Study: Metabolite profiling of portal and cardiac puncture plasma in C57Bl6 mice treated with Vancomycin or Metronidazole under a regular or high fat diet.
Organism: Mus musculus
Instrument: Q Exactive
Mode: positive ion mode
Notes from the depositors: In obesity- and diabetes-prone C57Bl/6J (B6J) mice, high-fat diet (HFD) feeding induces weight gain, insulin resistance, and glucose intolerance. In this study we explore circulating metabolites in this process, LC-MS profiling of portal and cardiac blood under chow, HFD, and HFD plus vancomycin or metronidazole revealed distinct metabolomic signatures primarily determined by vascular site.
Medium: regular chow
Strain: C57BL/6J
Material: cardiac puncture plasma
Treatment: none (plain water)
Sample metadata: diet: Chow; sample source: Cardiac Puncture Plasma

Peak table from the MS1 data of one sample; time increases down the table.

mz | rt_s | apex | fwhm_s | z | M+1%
304.173 | 107 | 5.9e5 | 4 | - | -
97.101 | 107 | 5.8e5 | 3 | - | -
232.153 | 107 | 5.5e5 | 7 | - | -
341.229 | 107 | 5.4e5 | 6 | - | -
333.188 | 107 | 4.0e5 | 3 | - | -
508.205 | 107 | 3.7e5 | 4 | - | -
625.260 | 107 | 3.0e5 | 3 | - | -
346.254 | 107 | 2.5e5 | 2 | - | -
125.095 | 107 | 3.0e6 | 4 | 1 | 11
387.199 | 107 | 1.6e6 | 5 | - | -
320.240 | 107 | 7.3e5 | 4 | - | -
538.517 | 107 | 5.7e5 | 3 | 1 | 55
313.139 | 107 | 4.3e5 | 2 | - | -
143.106 | 107 | 4.2e5 | 3 | - | -
370.105 | 107 | 3.4e5 | 3 | - | -
115.075 | 107 | 3.3e5 | 4 | - | -
239.162 | 107 | 2.0e6 | 3 | 1 | 15
455.222 | 107 | 1.2e6 | 3 | 1 | 31
476.281 | 107 | 5.1e5 | 3 | - | -
274.199 | 107 | 4.8e5 | 9 | - | -
550.356 | 107 | 4.8e5 | 3 | - | -
359.240 | 107 | 4.4e5 | 3 | - | -
268.153 | 107 | 2.2e5 | 6 | - | -
369.187 | 107 | 2.2e5 | 3 | - | -
284.183 | 107 | 2.0e5 | 2 | - | -
76.598 | 107 | 2.0e5 | 2 | - | -
109.101 | 108 | 6.2e5 | 6 | - | -
376.193 | 108 | 6.2e5 | 3 | - | -
306.189 | 108 | 5.9e5 | 8 | - | -
473.271 | 108 | 5.1e5 | 3 | - | -
423.238 | 108 | 4.1e5 | 5 | - | -
508.308 | 108 | 3.7e5 | 3 | - | -
322.183 | 108 | 2.9e5 | 2 | - | -
293.172 | 108 | 2.4e5 | 7 | - | -
83.060 | 108 | 2.3e5 | 2 | - | -
395.164 | 108 | 2.3e5 | 3 | - | -
401.214 | 108 | 2.5e6 | 4 | 1 | 25
269.126 | 108 | 1.4e6 | 5 | - | -
223.131 | 108 | 1.2e6 | 5 | - | -
132.530 | 108 | 4.3e5 | 3 | - | -
355.146 | 108 | 2.7e5 | 3 | - | -
205.121 | 108 | 2.2e5 | 1 | - | -
239.126 | 108 | 1.1e6 | 8 | - | -
131.533 | 108 | 1.0e6 | 6 | - | -
441.207 | 108 | 9.9e5 | 3 | 1 | 22
225.147 | 108 | 8.4e5 | 8 | - | -
419.225 | 108 | 8.1e5 | 4 | - | -
375.152 | 108 | 5.5e5 | 3 | - | -
237.111 | 108 | 5.5e5 | 3 | - | -
405.209 | 108 | 4.8e5 | 3 | - | -
107.085 | 108 | 4.6e5 | 3 | - | -
221.116 | 108 | 4.1e5 | 4 | - | -
146.059 | 108 | 3.7e5 | 2 | - | -
357.141 | 108 | 2.6e5 | 4 | - | -
358.219 | 108 | 2.4e5 | 5 | - | -
639.980 | 108 | 2.2e5 | 2 | - | -
258.132 | 108 | 2.0e5 | 4 | - | -
711.364 | 108 | 1.9e5 | 1 | - | -
437.190 | 109 | 1.8e6 | 3 | 1 | 24
278.194 | 109 | 1.0e6 | 3 | - | -
283.150 | 109 | 7.7e5 | 3 | - | -
132.044 | 109 | 7.0e5 | 5 | - | -
163.074 | 109 | 6.3e5 | 4 | - | -
427.191 | 109 | 5.7e5 | 3 | - | -
408.256 | 109 | 2.6e5 | 2 | - | -
522.324 | 109 | 2.6e5 | 2 | - | -
168.122 | 109 | 2.4e5 | 5 | - | -
536.340 | 109 | 2.3e5 | 3 | - | -
282.168 | 109 | 1.9e5 | 8 | - | -
222.057 | 109 | 1.6e6 | 3 | 1 | 18
397.198 | 109 | 8.7e5 | 3 | - | -
227.163 | 109 | 7.4e5 | 4 | - | -
260.184 | 109 | 7.2e5 | 4 | - | -
388.202 | 109 | 3.1e5 | 5 | - | -
389.168 | 109 | 3.1e5 | 2 | - | -
207.137 | 109 | 2.9e5 | 7 | - | -
270.130 | 109 | 2.7e5 | 5 | - | -
147.064 | 109 | 2.3e5 | 1 | - | -
139.987 | 109 | 2.1e5 | 5 | - | -
362.214 | 109 | 2.1e5 | 2 | - | -
103.800 | 109 | 2.1e5 | 2 | - | -
135.080 | 109 | 3.0e6 | 3 | 1 | 11
460.266 | 109 | 2.7e6 | 3 | - | -
245.173 | 109 | 1.7e6 | 3 | 1 | 15
422.235 | 109 | 1.7e6 | 4 | - | -
285.092 | 109 | 1.0e6 | 3 | - | -
157.085 | 109 | 9.5e5 | 3 | - | -
256.153 | 109 | 9.4e5 | 6 | - | -
369.222 | 109 | 9.1e5 | 3 | 1 | 21
295.115 | 109 | 8.3e5 | 3 | 1 | 31
267.157 | 109 | 7.7e5 | 9 | - | -
111.020 | 109 | 7.3e5 | 5 | - | -
254.137 | 109 | 5.0e5 | 4 | - | -
453.164 | 109 | 4.7e5 | 3 | - | -
175.095 | 109 | 4.3e5 | 2 | - | -
262.199 | 109 | 3.5e5 | 3 | - | -
83.085 | 109 | 3.1e5 | 3 | - | -
391.193 | 109 | 2.6e5 | 3 | - | -
112.017 | 109 | 4.0e5 | 3 | - | -
270.168 | 109 | 3.9e5 | 7 | - | -
209.176 | 109 | 3.6e5 | 3 | - | -
218.116 | 109 | 3.1e5 | 4 | - | -
381.214 | 109 | 2.6e5 | 4 | - | -
279.193 | 109 | 2.3e5 | 4 | - | -
73.544 | 109 | 2.2e5 | 2 | - | -
299.136 | 109 | 2.1e5 | 4 | - | -
232.026 | 109 | 2.0e5 | 2 | - | -
163.147 | 109 | 2.0e5 | 2 | - | -
108.080 | 110 | 3.8e5 | 2 | - | -
181.121 | 110 | 3.3e5 | 14 | - | -
448.251 | 110 | 3.2e5 | 3 | - | -
302.194 | 110 | 2.6e5 | 6 | - | -
254.145 | 110 | 2.3e5 | 4 | - | -
285.121 | 110 | 2.2e5 | 5 | - | -
237.183 | 110 | 2.1e5 | 1 | - | -
244.189 | 110 | 2.6e6 | 3 | 1 | 19
209.152 | 110 | 6.5e5 | 4 | - | -
529.334 | 110 | 5.8e5 | 3 | - | -
425.250 | 110 | 5.3e5 | 2 | - | -
254.210 | 110 | 2.0e5 | 4 | - | -
269.134 | 110 | 2.0e6 | 3 | 1 | 17
286.163 | 110 | 1.1e6 | 3 | - | -
373.183 | 110 | 1.0e6 | 4 | 1 | 22
198.184 | 110 | 1.0e6 | 6 | - | -
208.168 | 110 | 9.2e5 | 3 | - | -
611.245 | 110 | 7.8e5 | 6 | 1 | 55
248.184 | 110 | 6.8e5 | 4 | - | -
371.180 | 110 | 6.3e5 | 2 | - | -
462.275 | 110 | 5.9e5 | 4 | - | -
144.981 | 110 | 3.8e5 | 6 | - | -
173.131 | 110 | 3.0e5 | 2 | - | -
265.182 | 110 | 2.8e5 | 2 | - | -
202.143 | 110 | 2.5e5 | 2 | - | -
398.202 | 110 | 1.9e5 | 2 | - | -
387.189 | 110 | 1.4e6 | 2 | 1 | 22
78.802 | 110 | 6.8e5 | 3 | - | -
445.240 | 110 | 5.2e5 | 2 | - | -
191.142 | 110 | 3.7e5 | 2 | - | -
193.121 | 110 | 3.4e5 | 3 | - | -
211.168 | 110 | 2.6e5 | 3 | - | -
83.084 | 110 | 2.5e5 | 2 | - | -
143.069 | 110 | 2.4e5 | 2 | - | -
193.158 | 110 | 1.9e5 | 2 | - | -
275.175 | 111 | 9.4e5 | 3 | - | -
408.220 | 111 | 9.2e5 | 4 | 1 | 27
288.179 | 111 | 7.4e5 | 5 | - | -
665.240 | 111 | 2.4e5 | 2 | - | -
569.325 | 111 | 2.3e5 | 3 | - | -
264.179 | 111 | 1.8e6 | 4 | - | -
231.158 | 111 | 1.7e6 | 4 | 1 | 19
295.149 | 111 | 1.7e6 | 3 | 1 | 16
273.155 | 111 | 4.4e5 | 2 | - | -
480.277 | 111 | 4.0e5 | 3 | - | -
413.175 | 111 | 3.1e5 | 2 | - | -
547.345 | 111 | 2.8e5 | 3 | - | -
231.147 | 111 | 2.6e5 | 2 | - | -
420.220 | 111 | 2.5e5 | 3 | - | -
159.992 | 111 | 2.3e5 | 10 | - | -
273.148 | 111 | 2.2e5 | 2 | - | -
313.198 | 111 | 1.8e6 | 7 | 1 | 23
478.194 | 111 | 1.5e6 | 4 | 1 | 31
211.132 | 111 | 9.4e5 | 10 | - | -
331.209 | 111 | 6.1e5 | 4 | - | -
359.167 | 111 | 4.6e5 | 4 | - | -
515.318 | 111 | 2.9e5 | 4 | - | -
542.246 | 111 | 2.6e5 | 1 | - | -
353.191 | 111 | 2.1e5 | 2 | - | -
311.123 | 111 | 2.0e5 | 2 | - | -
188.127 | 111 | 1.7e6 | 3 | 1 | 6
299.183 | 111 | 1.2e6 | 8 | 1 | 22
197.116 | 111 | 1.2e6 | 3 | - | -
415.230 | 111 | 8.3e5 | 4 | - | -
394.204 | 111 | 5.9e5 | 3 | - | -
81.069 | 111 | 4.8e5 | 3 | - | -
361.219 | 111 | 3.8e5 | 5 | - | -
304.173 | 111 | 3.0e5 | 3 | - | -
243.058 | 111 | 2.5e5 | 2 | - | -
73.264 | 111 | 2.4e5 | 2 | - | -
447.292 | 111 | 2.3e5 | 3 | - | -
323.181 | 111 | 2.2e5 | 3 | - | -
391.266 | 111 | 2.2e5 | 2 | - | -
133.100 | 111 | 2.0e5 | 2 | - | -
341.191 | 112 | 1.8e6 | 3 | 1 | 21
364.266 | 112 | 9.0e5 | 4 | - | -
378.355 | 112 | 5.3e5 | 3 | - | -
179.106 | 112 | 4.7e5 | 6 | - | -
228.122 | 112 | 4.2e5 | 6 | - | -
151.111 | 112 | 3.7e5 | 3 | - | -
429.281 | 112 | 2.5e5 | 2 | - | -
336.235 | 112 | 3.0e6 | 3 | 1 | 18
242.137 | 112 | 1.1e6 | 5 | 1 | 9
253.142 | 112 | 9.8e5 | 13 | - | -
192.137 | 112 | 7.3e5 | 3 | - | -
157.121 | 112 | 4.1e5 | 4 | - | -
139.111 | 112 | 3.3e5 | 2 | - | -
140.995 | 112 | 2.1e5 | 2 | - | -
233.137 | 112 | 2.4e6 | 3 | 1 | 17
442.203 | 112 | 4.8e5 | 3 | - | -
317.193 | 112 | 4.6e5 | 3 | - | -
354.334 | 112 | 3.8e5 | 2 | - | -
129.054 | 112 | 3.4e5 | 3 | - | -
109.064 | 112 | 2.9e5 | 5 | - | -
380.188 | 112 | 2.8e5 | 3 | - | -
223.975 | 112 | 2.4e5 | 2 | - | -
75.176 | 112 | 2.3e5 | 2 | - | -
129.090 | 112 | 2.3e5 | 5 | - | -
279.017 | 113 | 2.3e6 | 4 | - | -
374.140 | 113 | 1.7e6 | 2 | 1 | 14
137.059 | 113 | 1.6e6 | 6 | - | -
127.075 | 113 | 4.9e5 | 6 | - | -
237.991 | 113 | 4.8e5 | 2 | - | -
111.043 | 113 | 3.5e5 | 2 | - | -
214.106 | 113 | 3.1e5 | 4 | - | -
265.998 | 113 | 2.7e5 | 2 | - | -
356.130 | 113 | 2.5e5 | 2 | - | -
332.240 | 113 | 2.1e5 | 2 | - | -
93.069 | 113 | 1.9e5 | 6 | - | -
155.106 | 113 | 1.3e6 | 14 | - | -
364.339 | 113 | 1.2e6 | 2 | 1 | 22
501.303 | 113 | 8.7e5 | 3 | 1 | 37
325.115 | 113 | 8.6e5 | 5 | 1 | 12
190.106 | 113 | 8.0e5 | 2 | - | -
347.313 | 113 | 5.3e5 | 2 | - | -
250.163 | 113 | 5.0e5 | 3 | - | -
165.090 | 113 | 4.6e5 | 6 | - | -
345.151 | 113 | 3.7e5 | 2 | - | -
483.292 | 113 | 3.5e5 | 2 | - | -
571.082 | 113 | 3.5e5 | 2 | - | -
347.204 | 113 | 3.1e5 | 3 | - | -
217.142 | 113 | 3.0e5 | 2 | - | -
207.100 | 113 | 2.7e5 | 2 | - | -
101.059 | 113 | 2.7e5 | 1 | - | -
519.313 | 113 | 2.5e5 | 3 | - | -
494.189 | 113 | 2.4e5 | 3 | - | -
205.121 | 113 | 2.2e5 | 3 | - | -
196.125 | 113 | 2.0e5 | 3 | - | -
304.209 | 113 | 1.2e6 | 3 | 1 | 23
244.153 | 113 | 1.1e6 | 5 | - | -
459.256 | 113 | 6.4e5 | 4 | - | -
191.163 | 113 | 4.9e5 | 2 | - | -
323.083 | 113 | 4.7e5 | 2 | - | -
181.085 | 113 | 4.3e5 | 8 | - | -
74.096 | 113 | 4.1e5 | 5 | - | -
220.059 | 113 | 3.7e5 | 3 | - | -
115.038 | 113 | 2.9e5 | 2 | - | -
256.116 | 113 | 1.0e6 | 3 | - | -
350.324 | 113 | 9.0e5 | 2 | 1 | 29
310.059 | 113 | 7.9e5 | 3 | - | -
440.309 | 113 | 6.6e5 | 2 | 1 | 29
224.090 | 113 | 6.2e5 | 3 | - | -
282.028 | 113 | 5.4e5 | 3 | - | -
71.794 | 113 | 5.4e5 | 2 | - | -
441.245 | 113 | 5.2e5 | 3 | - | -
121.064 | 113 | 4.9e5 | 3 | - | -
487.287 | 113 | 4.8e5 | 2 | - | -
333.297 | 113 | 4.4e5 | 2 | - | -
295.012 | 113 | 3.4e5 | 2 | - | -
405.209 | 113 | 2.7e5 | 2 | - | -
541.295 | 113 | 2.6e5 | 2 | - | -
130.060 | 113 | 2.1e5 | 2 | - | -
309.166 | 113 | 2.1e5 | 2 | - | -
285.167 | 114 | 2.7e6 | 3 | - | -
141.054 | 114 | 2.3e6 | 4 | - | -
113.059 | 114 | 1.4e6 | 4 | - | -
261.204 | 114 | 6.3e5 | 2 | - | -
219.121 | 114 | 5.8e5 | 5 | - | -
260.148 | 114 | 5.3e5 | 5 | - | -
473.271 | 114 | 5.0e5 | 3 | - | -
376.209 | 114 | 4.3e5 | 2 | - | -
359.157 | 114 | 4.1e5 | 2 | - | -
536.340 | 114 | 3.4e5 | 2 | - | -
366.209 | 114 | 2.8e5 | 2 | - | -
573.098 | 114 | 2.7e5 | 2 | - | -
331.172 | 114 | 2.5e5 | 5 | - | -
492.209 | 114 | 2.0e5 | 3 | - | -
158.153 | 114 | 1.9e6 | 2 | - | -
225.111 | 114 | 1.8e6 | 4 | 1 | 15
249.204 | 114 | 9.3e5 | 2 | - | -
100.075 | 114 | 8.3e5 | 2 | - | -
358.146 | 114 | 8.2e5 | 2 | - | -
137.095 | 114 | 7.4e5 | 12 | - | -
149.059 | 114 | 7.1e5 | 3 | - | -
401.250 | 114 | 5.4e5 | 3 | - | -
251.162 | 114 | 5.1e5 | 5 | - | -
95.049 | 114 | 3.7e5 | 3 | - | -
415.266 | 114 | 3.4e5 | 3 | - | -
457.180 | 114 | 3.2e5 | 2 | - | -
455.260 | 114 | 3.0e5 | 2 | - | -
118.085 | 114 | 2.3e5 | 2 | - | -
266.231 | 114 | 2.1e5 | 2 | - | -
336.308 | 114 | 1.9e6 | 2 | 1 | 21
361.173 | 114 | 1.3e6 | 2 | 1 | 26
319.282 | 114 | 1.1e6 | 2 | 1 | 24
267.118 | 114 | 9.1e5 | 3 | - | -
243.194 | 114 | 5.7e5 | 5 | - | -
226.106 | 114 | 3.9e5 | 2 | - | -
345.224 | 114 | 3.4e5 | 2 | - | -
333.188 | 114 | 3.4e5 | 3 | - | -
180.068 | 114 | 3.2e5 | 1 | - | -
419.261 | 114 | 2.8e5 | 2 | - | -
403.147 | 114 | 2.6e5 | 1 | - | -
70.010 | 114 | 2.0e5 | 2 | - | -
318.225 | 114 | 2.7e6 | 2 | 1 | 17
346.165 | 114 | 2.3e6 | 2 | 1 | 18
209.077 | 114 | 2.2e6 | 2 | - | -
232.153 | 114 | 2.1e6 | 2 | 1 | 11
313.160 | 114 | 1.3e6 | 3 | 1 | 9
359.203 | 114 | 6.8e5 | 2 | - | -
258.205 | 114 | 4.5e5 | 4 | - | -
413.214 | 114 | 4.5e5 | 3 | - | -
427.229 | 114 | 4.1e5 | 3 | - | -
297.203 | 114 | 4.0e5 | 3 | - | -
393.162 | 114 | 3.9e5 | 2 | - | -
647.153 | 114 | 3.6e5 | 5 | - | -
491.281 | 114 | 2.3e5 | 1 | - | -
433.276 | 114 | 1.9e5 | 3 | - | -
127.111 | 115 | 2.6e6 | 2 | 1 | 12
414.171 | 115 | 2.1e6 | 2 | 1 | 22
95.085 | 115 | 2.0e6 | 2 | - | -
105.069 | 115 | 1.4e6 | 2 | - | -
237.147 | 115 | 1.1e6 | 3 | - | -
81.069 | 115 | 1.0e6 | 2 | - | -
118.064 | 115 | 9.8e5 | 3 | - | -
125.059 | 115 | 9.4e5 | 3 | - | -
133.064 | 115 | 6.9e5 | 2 | - | -
258.168 | 115 | 6.2e5 | 2 | - | -
445.240 | 115 | 5.8e5 | 3 | - | -
422.381 | 115 | 5.4e5 | 2 | - | -
97.064 | 115 | 5.2e5 | 2 | - | -
345.188 | 115 | 5.1e5 | 2 | - | -
631.270 | 115 | 4.8e5 | 2 | - | -
431.224 | 115 | 4.7e5 | 2 | - | -
387.234 | 115 | 4.3e5 | 3 | - | -
373.219 | 115 | 4.1e5 | 3 | - | -
371.120 | 115 | 4.0e5 | 1 | - | -
286.171 | 115 | 3.8e5 | 3 | - | -
274.164 | 115 | 3.8e5 | 6 | - | -
210.111 | 115 | 3.7e5 | 3 | - | -
172.104 | 115 | 3.1e5 | 2 | - | -
385.182 | 115 | 2.8e5 | 4 | - | -
403.193 | 115 | 2.5e5 | 1 | - | -
399.198 | 115 | 2.3e5 | 2 | - | -
178.085 | 115 | 2.3e5 | 3 | - | -
229.105 | 115 | 2.2e5 | 3 | - | -
508.308 | 115 | 2.1e5 | 1 | - | -
299.136 | 115 | 2.0e5 | 3 | - | -
255.111 | 115 | 2.5e6 | 2 | - | -
432.182 | 115 | 2.0e6 | 2 | 1 | 29
195.100 | 115 | 1.6e6 | 3 | - | -
153.090 | 115 | 1.5e6 | 9 | - | -
177.090 | 115 | 1.2e6 | 2 | - | -
283.188 | 115 | 1.1e6 | 3 | 1 | 26
394.349 | 115 | 6.8e5 | 3 | - | -
166.085 | 115 | 6.8e5 | 3 | - | -
233.173 | 115 | 5.7e5 | 2 | - | -
211.095 | 115 | 5.1e5 | 5 | - | -
303.178 | 115 | 5.0e5 | 3 | - | -
336.323 | 115 | 4.2e5 | 2 | - | -
235.168 | 115 | 3.2e5 | 2 | - | -
417.209 | 115 | 2.9e5 | 2 | - | -
253.178 | 115 | 2.8e5 | 2 | - | -
173.080 | 115 | 2.9e6 | 5 | 1 | 11
155.069 | 115 | 2.3e6 | 5 | 1 | 12
76.271 | 115 | 1.7e6 | 2 | - | -
269.173 | 115 | 1.3e6 | 10 | 1 | 20
294.189 | 115 | 1.1e6 | 2 | - | -
248.147 | 115 | 1.0e6 | 4 | - | -
257.137 | 115 | 1.0e6 | 4 | - | -
191.106 | 115 | 5.2e5 | 3 | - | -
247.189 | 115 | 5.1e5 | 2 | - | -
299.145 | 115 | 4.7e5 | 2 | - | -
79.054 | 115 | 4.3e5 | 3 | - | -
345.142 | 115 | 3.2e5 | 2 | - | -
673.280 | 115 | 2.5e5 | 4 | - | -
277.162 | 115 | 3.0e6 | 2 | 1 | 17
253.118 | 115 | 1.7e6 | 2 | 1 | 13
234.132 | 115 | 1.5e6 | 2 | - | -
380.334 | 115 | 1.1e6 | 2 | 1 | 26
183.101 | 115 | 1.0e6 | 9 | - | -
209.116 | 115 | 9.6e5 | 3 | - | -
408.365 | 115 | 7.9e5 | 2 | 1 | 30
472.224 | 115 | 6.3e5 | 2 | - | -
508.204 | 115 | 5.9e5 | 2 | 1 | 40
193.157 | 115 | 5.7e5 | 2 | - | -
344.150 | 115 | 4.7e5 | 3 | - | -
363.308 | 115 | 4.4e5 | 2 | - | -
731.521 | 115 | 4.3e5 | 2 | - | -
215.163 | 115 | 4.3e5 | 3 | - | -
386.140 | 115 | 4.1e5 | 3 | - | -
132.101 | 115 | 4.1e5 | 4 | - | -
462.264 | 115 | 3.8e5 | 2 | - | -
197.152 | 115 | 2.6e5 | 2 | - | -
700.478 | 115 | 2.6e5 | 2 | - | -
152.070 | 115 | 2.5e5 | 4 | - | -
80.759 | 115 | 2.3e5 | 1 | - | -
198.111 | 115 | 2.1e5 | 1 | - | -
107.085 | 115 | 1.9e5 | 3 | - | -
301.116 | 116 | 2.7e6 | 2 | 1 | 16
333.142 | 116 | 2.4e6 | 2 | 1 | 18
498.285 | 116 | 2.4e6 | 2 | 1 | 27
